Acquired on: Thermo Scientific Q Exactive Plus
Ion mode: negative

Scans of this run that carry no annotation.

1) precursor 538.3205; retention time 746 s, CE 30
# TRACE
79.9574,165.1752,315.7953,525.4092
# DOMINANT
538.3223

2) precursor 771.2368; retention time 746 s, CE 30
# MINOR
56.7026,59.0552,89.5118,123.7508,144.7894,268.1922
# MAJOR
97.4381
# DOMINANT
67.9161

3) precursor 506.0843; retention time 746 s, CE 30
# TRACE
243.0269,263.0338,343.0562
# MINOR
323.0516,443.0869
# DOMINANT
61.9884

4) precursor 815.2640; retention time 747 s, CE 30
# MAJOR
236.0338
# DOMINANT
191.9200,222.9048,526.4542,772.4656

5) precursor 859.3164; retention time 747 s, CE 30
# DOMINANT
92.0167,254.7279,496.2711,644.3773

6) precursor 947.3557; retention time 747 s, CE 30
# DOMINANT
77.9550,476.4818,772.3325,869.0302

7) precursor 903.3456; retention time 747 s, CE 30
# DOMINANT
186.0259,239.7563,313.1140,720.8232

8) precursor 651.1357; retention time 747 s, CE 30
# TRACE
313.0727,505.1118,651.1376
# MINOR
75.0088,165.0193,549.1038,594.1343
# DOMINANT
121.0293,209.0454,593.1298

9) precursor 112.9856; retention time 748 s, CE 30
# MAJOR
64.6748,79.1463,85.8518,97.7195
# DOMINANT
69.5231,97.4382

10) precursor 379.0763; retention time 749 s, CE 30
# MINOR
68.0748,68.0789,87.0451,223.0955,223.1702,299.0524,379.0756
# MAJOR
201.1130
# DOMINANT
311.2227,333.2050

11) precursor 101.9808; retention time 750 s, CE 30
# DOMINANT
53.8084,58.5610,66.9901,82.9648

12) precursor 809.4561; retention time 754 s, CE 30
# TRACE
338.2360
# MINOR
75.0087,85.0293,89.0245,99.0087,101.0245,113.0239,423.3279,772.2541
# DOMINANT
809.4548

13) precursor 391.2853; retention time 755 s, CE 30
# TRACE
373.2748
# DOMINANT
391.2850

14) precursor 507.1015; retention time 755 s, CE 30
# MAJOR
243.0426,267.0262,307.0388,327.0449,347.0513,367.0577,387.0639,407.0709
# DOMINANT
287.0326,507.1014

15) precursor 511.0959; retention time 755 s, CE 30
# MAJOR
61.9884,265.0272,283.2657,345.0543,452.2788
# DOMINANT
96.9601,227.2012,325.0489,365.0580,511.0992

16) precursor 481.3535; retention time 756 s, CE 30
# MAJOR
61.0736,223.0432,410.8743
# DOMINANT
89.0245,96.9599

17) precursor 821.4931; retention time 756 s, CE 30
# MINOR
59.0138,113.0237,156.8396,210.9817,257.8492,618.9029,772.4779,772.8281,784.6322
# DOMINANT
821.4925

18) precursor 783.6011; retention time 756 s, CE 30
# TRACE
68.0157
# MINOR
392.2886,409.2942,783.5995
# DOMINANT
391.2851

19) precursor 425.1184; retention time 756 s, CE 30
# MAJOR
78.9585,425.1177
# DOMINANT
227.2022,228.2048

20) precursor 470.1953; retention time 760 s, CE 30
# MINOR
55.0522,153.8513,354.4044,364.2570,386.9424,440.1262
# DOMINANT
84.0091

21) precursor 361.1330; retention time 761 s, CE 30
# TRACE
68.0934,192.9901,277.0393,293.3419,343.1221,345.1012
# DOMINANT
361.1330

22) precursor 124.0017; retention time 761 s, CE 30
# DOMINANT
53.3782,61.2516,82.8681,86.3910,89.0249,91.3777

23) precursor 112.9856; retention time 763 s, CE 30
# MINOR
51.2454,104.6216
# MAJOR
97.4350
# DOMINANT
97.4418

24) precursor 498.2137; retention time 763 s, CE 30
# TRACE
185.8551,272.1221,354.8537
# MINOR
68.0287,96.9600,128.9980
# MAJOR
68.0326
# DOMINANT
84.0090

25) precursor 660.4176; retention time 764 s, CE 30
# MINOR
67.9721,660.4250
# DOMINANT
61.9883

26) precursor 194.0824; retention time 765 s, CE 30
# TRACE
179.0586
# DOMINANT
194.0821

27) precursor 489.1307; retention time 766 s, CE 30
# MINOR
103.9811,243.0656
# MAJOR
343.0938
# DOMINANT
489.1306

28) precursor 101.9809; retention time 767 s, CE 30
# DOMINANT
75.0712

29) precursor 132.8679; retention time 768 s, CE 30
# DOMINANT
52.1209,57.5524,70.9036,81.3580,85.9766,108.6084,123.4552

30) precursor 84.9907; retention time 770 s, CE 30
# DOMINANT
63.8025,70.4574,71.5098,71.9518
